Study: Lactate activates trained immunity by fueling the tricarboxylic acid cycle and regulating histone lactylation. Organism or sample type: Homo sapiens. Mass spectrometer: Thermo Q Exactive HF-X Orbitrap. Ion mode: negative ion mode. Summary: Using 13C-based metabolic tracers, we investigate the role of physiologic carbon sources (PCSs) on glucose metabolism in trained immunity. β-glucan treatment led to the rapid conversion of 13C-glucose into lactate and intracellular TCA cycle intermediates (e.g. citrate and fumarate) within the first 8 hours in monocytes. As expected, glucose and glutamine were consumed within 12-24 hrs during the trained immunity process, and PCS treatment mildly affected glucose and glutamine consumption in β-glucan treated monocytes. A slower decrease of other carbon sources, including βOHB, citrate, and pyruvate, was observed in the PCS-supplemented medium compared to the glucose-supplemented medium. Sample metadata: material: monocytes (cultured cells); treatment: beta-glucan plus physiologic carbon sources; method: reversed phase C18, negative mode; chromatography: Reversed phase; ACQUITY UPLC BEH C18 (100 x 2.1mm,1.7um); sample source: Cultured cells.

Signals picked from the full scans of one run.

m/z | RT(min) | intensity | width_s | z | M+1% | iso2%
915.528 | 10.88 | 3.6e4 | 10 | 1 | 67 | -
833.501 | 10.88 | 3.0e4 | 11 | - | - | -
855.601 | 10.88 | 2.4e4 | 9 | - | - | -
152.987 | 10.88 | 2.4e4 | 8 | - | - | -
419.321 | 10.88 | 2.4e4 | 36 | - | - | -
830.523 | 10.88 | 2.2e4 | 13 | - | - | -
801.618 | 10.88 | 2.1e4 | 13 | 1 | 72 | -
900.564 | 10.88 | 1.6e4 | 18 | - | - | -
151.062 | 10.88 | 1.4e4 | 76 | - | - | -
843.526 | 10.88 | 1.4e4 | 11 | - | - | -
99.009 | 10.88 | 1.3e4 | 14 | - | - | -
199.134 | 10.88 | 1.0e4 | 31 | - | - | -
868.540 | 10.88 | 1.0e4 | 16 | - | - | -
101.934 | 10.88 | 9.8e3 | 11 | - | - | -
381.260 | 10.91 | 1.2e5 | 10 | - | - | -
383.257 | 10.91 | 4.0e4 | 11 | - | - | -
303.799 | 10.91 | 2.9e4 | 13 | - | - | -
854.598 | 10.91 | 2.3e4 | 13 | - | - | -
165.020 | 10.91 | 1.3e4 | 14 | - | - | -
149.009 | 10.91 | 7.8e3 | 17 | - | - | -
135.046 | 10.94 | 7.8e3 | 24 | - | - | -
790.600 | 10.94 | 7.6e3 | 11 | - | - | -
387.323 | 10.95 | 9.7e4 | 4 | - | - | -
477.305 | 10.95 | 7.7e4 | 6 | - | - | -
77.572 | 10.95 | 5.4e4 | 6 | - | - | -
783.487 | 10.95 | 3.9e4 | 8 | - | - | -
745.485 | 10.95 | 3.8e4 | 9 | - | - | -
144.965 | 10.95 | 2.5e4 | 38 | - | - | -
772.527 | 10.95 | 2.1e4 | 8 | - | - | -
500.396 | 10.95 | 1.9e4 | 6 | - | - | -
171.103 | 10.95 | 1.8e4 | 147 | - | - | -
77.573 | 10.95 | 1.8e4 | 6 | - | - | -
187.942 | 10.95 | 1.7e4 | 15 | - | - | -
269.132 | 10.95 | 1.7e4 | 16 | - | - | -
877.514 | 10.95 | 1.6e4 | 13 | - | - | -
600.514 | 10.95 | 1.1e4 | 8 | - | - | -
394.289 | 10.95 | 8.7e3 | 19 | - | - | -
293.125 | 10.95 | 7.4e3 | 75 | - | - | -
485.250 | 10.98 | 1.7e5 | 6 | 1 | 16 | -
861.556 | 10.98 | 1.7e5 | 14 | 1 | 51 | 17
309.270 | 10.98 | 1.5e5 | 6 | 1 | 25 | -
810.534 | 10.98 | 1.3e5 | 14 | 1 | 47 | -
598.498 | 10.98 | 5.6e4 | 7 | 1 | 36 | 28
311.296 | 10.98 | 5.4e4 | 7 | - | - | -
681.512 | 10.98 | 3.3e4 | 14 | - | - | -
848.550 | 10.98 | 2.9e4 | 9 | - | - | -
893.544 | 10.98 | 2.4e4 | 6 | 1 | 87 | -
309.297 | 10.98 | 2.4e4 | 7 | - | - | -
625.519 | 10.98 | 1.8e4 | 6 | - | - | -
830.479 | 10.98 | 1.0e4 | 7 | - | - | -
257.240 | 10.98 | 1.0e4 | 14 | - | - | -
279.242 | 10.98 | 9.2e3 | 16 | - | - | -
205.036 | 10.98 | 8.5e3 | 7 | - | - | -
493.366 | 10.98 | 8.0e3 | 22 | - | - | -
834.554 | 11.01 | 2.2e4 | 10 | - | - | -
267.233 | 11.01 | 1.4e4 | 12 | - | - | -
850.531 | 11.01 | 8.7e3 | 7 | - | - | -
508.341 | 11.03 | 7.9e4 | 5 | - | - | -
87.616 | 11.03 | 1.4e4 | 9 | - | - | -
554.481 | 11.03 | 8.2e3 | 7 | - | - | -
227.202 | 11.03 | 8.0e3 | 28 | - | - | -
383.317 | 11.03 | 7.6e3 | 5 | - | - | -
144.103 | 11.03 | 7.5e3 | 6 | - | - | -
337.312 | 11.05 | 7.0e4 | 6 | 1 | 27 | -
526.412 | 11.05 | 4.9e4 | 6 | 1 | 27 | -
590.213 | 11.05 | 2.4e4 | 7 | - | - | -
91.843 | 11.05 | 2.2e4 | 9 | - | - | -
947.512 | 11.05 | 2.2e4 | 6 | 1 | 55 | -
627.408 | 11.05 | 2.1e4 | 3 | - | - | -
898.498 | 11.05 | 1.3e4 | 4 | - | - | -
745.553 | 11.05 | 7.7e3 | 9 | 1 | 66 | -
347.296 | 11.07 | 1.2e4 | 6 | - | - | -
608.527 | 11.09 | 1.1e5 | 13 | 1 | 46 | -
102.615 | 11.09 | 8.2e4 | 5 | - | - | -
393.295 | 11.09 | 2.7e4 | 13 | - | - | -
463.320 | 11.09 | 2.4e4 | 6 | - | - | -
852.036 | 11.09 | 1.9e4 | 5 | 2 | 123 | -
596.395 | 11.10 | 1.0e5 | 6 | 1 | 30 | -
610.546 | 11.10 | 2.5e4 | 18 | 1 | 46 | -
485.250 | 11.13 | 1.6e5 | 5 | 2 | 45 | -
881.524 | 11.13 | 4.5e4 | 8 | 1 | 53 | 18
915.604 | 11.13 | 2.7e4 | 4 | 1 | 68 | -
534.357 | 11.13 | 1.8e4 | 5 | - | - | -
731.506 | 11.13 | 7.3e3 | 14 | - | - | -
876.582 | 11.14 | 1.3e5 | 15 | 1 | 56 | -
409.312 | 11.14 | 2.9e4 | 4 | 1 | 31 | -
949.528 | 11.14 | 2.9e4 | 4 | - | - | -
239.060 | 11.14 | 1.9e4 | 5 | - | - | -
165.041 | 11.14 | 1.8e4 | 6 | - | - | -
281.241 | 11.14 | 1.7e4 | 14 | - | - | -
474.258 | 11.14 | 1.6e4 | 4 | - | - | -
355.322 | 11.14 | 1.5e4 | 8 | - | - | -
223.029 | 11.14 | 9.9e3 | 4 | - | - | -
446.332 | 11.16 | 1.7e5 | 4 | 1 | 25 | -
393.286 | 11.16 | 4.3e4 | 20 | - | - | -
651.384 | 11.16 | 1.2e4 | 5 | - | - | -
145.099 | 11.16 | 1.1e4 | 118 | - | - | -
719.491 | 11.16 | 9.8e3 | 11 | 1 | 65 | -
163.041 | 11.16 | 8.3e3 | 18 | - | - | -
393.338 | 11.17 | 2.7e4 | 5 | - | - | -
281.240 | 11.17 | 1.9e4 | 65 | - | - | -
856.614 | 11.17 | 1.3e4 | 24 | 1 | 59 | -
83.825 | 11.17 | 1.2e4 | 5 | - | - | -
381.338 | 11.17 | 9.6e3 | 10 | - | - | -
391.274 | 11.17 | 8.6e3 | 8 | - | - | -
794.503 | 11.19 | 5.3e4 | 7 | - | - | -
87.840 | 11.19 | 4.3e4 | 9 | - | - | -
622.412 | 11.19 | 1.8e4 | 6 | 1 | 45 | -
87.952 | 11.19 | 1.4e4 | 10 | - | - | -
197.638 | 11.19 | 1.2e4 | 10 | - | - | -
379.323 | 11.19 | 1.2e4 | 5 | - | - | -
856.496 | 11.19 | 1.1e4 | 5 | - | - | -
473.250 | 11.19 | 9.0e3 | 4 | - | - | -
761.502 | 11.21 | 3.5e4 | 6 | 1 | 43 | -
797.539 | 11.21 | 3.2e4 | 13 | 1 | 50 | -
715.515 | 11.21 | 1.5e4 | 12 | - | - | -
858.556 | 11.21 | 1.5e4 | 11 | - | - | -
803.512 | 11.21 | 1.4e4 | 9 | - | - | -
947.512 | 11.21 | 1.3e4 | 6 | 1 | 51 | -
74.025 | 11.21 | 1.2e4 | 24 | - | - | -
814.484 | 11.21 | 1.0e4 | 4 | - | - | -
917.544 | 11.22 | 3.3e4 | 8 | 1 | 52 | 19
477.336 | 11.22 | 2.0e4 | 4 | - | - | -
343.286 | 11.22 | 1.7e4 | 5 | - | - | -
303.800 | 11.22 | 1.3e4 | 7 | - | - | -
74.321 | 11.22 | 1.0e4 | 4 | - | - | -
832.539 | 11.24 | 1.2e4 | 7 | - | - | -
486.758 | 11.24 | 8.1e3 | 10 | - | - | -
102.615 | 11.26 | 8.0e4 | 4 | - | - | -
472.347 | 11.26 | 6.0e4 | 5 | 1 | 26 | -
878.052 | 11.26 | 3.6e4 | 5 | 2 | 76 | -
102.726 | 11.26 | 2.6e4 | 4 | - | - | -
890.561 | 11.26 | 2.3e4 | 6 | - | - | -
230.879 | 11.26 | 2.2e4 | 4 | - | - | -
363.328 | 11.26 | 1.2e4 | 6 | - | - | -
945.494 | 11.26 | 1.2e4 | 4 | - | - | -
387.312 | 11.27 | 2.8e4 | 4 | 1 | 31 | -
677.402 | 11.27 | 2.5e4 | 5 | 1 | 35 | -
552.427 | 11.27 | 1.0e4 | 6 | - | - | -
787.518 | 11.27 | 8.7e3 | 7 | - | - | -
97.624 | 11.30 | 6.1e4 | 13 | - | - | -
714.512 | 11.30 | 3.1e4 | 14 | - | - | -
97.736 | 11.30 | 2.3e4 | 13 | - | - | -
806.503 | 11.30 | 1.9e4 | 6 | 1 | 47 | -
373.312 | 11.30 | 1.6e4 | 5 | 1 | 29 | -
219.651 | 11.30 | 1.6e4 | 16 | - | - | -
860.571 | 11.30 | 1.0e4 | 22 | 1 | 41 | -
759.487 | 11.30 | 9.8e3 | 4 | - | - | -
949.528 | 11.31 | 4.6e4 | 5 | 1 | 56 | 17
435.328 | 11.31 | 2.2e4 | 4 | - | - | -
474.258 | 11.33 | 3.3e4 | 5 | 2 | 56 | -
786.534 | 11.33 | 3.2e4 | 12 | 1 | 60 | -
796.518 | 11.33 | 1.9e4 | 7 | - | - | -
355.322 | 11.33 | 1.2e4 | 4 | - | - | -
810.498 | 11.33 | 1.2e4 | 7 | 1 | 56 | -
878.641 | 11.33 | 9.2e3 | 10 | - | - | -
927.584 | 11.33 | 8.5e3 | 36 | - | - | -
946.586 | 11.34 | 2.1e4 | 22 | 1 | 66 | 24
145.051 | 11.34 | 1.9e4 | 3 | - | - | -
898.550 | 11.34 | 1.2e4 | 9 | 1 | 49 | -
902.582 | 11.34 | 1.2e4 | 8 | 1 | 44 | -
878.648 | 11.34 | 1.1e4 | 9 | - | - | -
814.485 | 11.34 | 9.8e3 | 5 | - | - | -
818.574 | 11.34 | 9.7e3 | 25 | 1 | 49 | -
369.302 | 11.34 | 8.4e3 | 4 | - | - | -
433.345 | 11.34 | 8.3e3 | 5 | - | - | -
857.525 | 11.36 | 1.3e5 | 9 | 1 | 53 | 16
462.258 | 11.36 | 4.0e4 | 5 | 2 | 74 | -
407.354 | 11.36 | 1.5e4 | 4 | - | - | -
600.405 | 11.36 | 1.2e4 | 5 | - | - | -
780.488 | 11.36 | 9.3e3 | 20 | - | - | -
793.508 | 11.39 | 6.2e4 | 9 | - | - | -
710.444 | 11.39 | 1.8e4 | 4 | 1 | 39 | -
665.400 | 11.39 | 9.5e3 | 6 | 1 | 49 | -
794.503 | 11.40 | 8.1e4 | 18 | 1 | 48 | -
486.258 | 11.40 | 1.6e4 | 9 | 2 | 71 | -
826.529 | 11.40 | 1.5e4 | 7 | 1 | 48 | -
89.176 | 11.40 | 1.5e4 | 10 | - | - | -
299.260 | 11.40 | 1.2e4 | 145 | - | - | -
763.519 | 11.40 | 1.2e4 | 11 | - | - | -
564.346 | 11.43 | 5.9e4 | 5 | 1 | 35 | -
602.429 | 11.43 | 5.7e4 | 6 | 1 | 35 | -
882.556 | 11.43 | 5.5e4 | 9 | 1 | 50 | -
161.046 | 11.43 | 4.8e4 | 197 | - | - | -
911.571 | 11.43 | 2.3e4 | 16 | - | - | -
792.487 | 11.43 | 1.3e4 | 15 | - | - | -
712.461 | 11.43 | 1.3e4 | 7 | - | - | -
759.488 | 11.43 | 1.1e4 | 7 | - | - | -
816.523 | 11.43 | 1.0e4 | 14 | 1 | 61 | -
556.424 | 11.43 | 8.8e3 | 6 | - | - | -
518.362 | 11.45 | 1.1e5 | 5 | 1 | 32 | -
431.339 | 11.45 | 4.6e4 | 5 | 1 | 28 | -
411.385 | 11.45 | 3.0e4 | 5 | 1 | 25 | -
842.562 | 11.45 | 1.5e4 | 9 | 1 | 62 | -
706.450 | 11.45 | 1.0e4 | 5 | - | - | -
856.540 | 11.45 | 7.9e3 | 14 | - | - | -
361.312 | 11.47 | 1.6e5 | 7 | 1 | 22 | -
411.328 | 11.47 | 4.4e4 | 5 | 1 | 34 | -
782.503 | 11.47 | 3.5e4 | 18 | 1 | 48 | -
808.482 | 11.47 | 1.6e4 | 8 | 1 | 41 | -
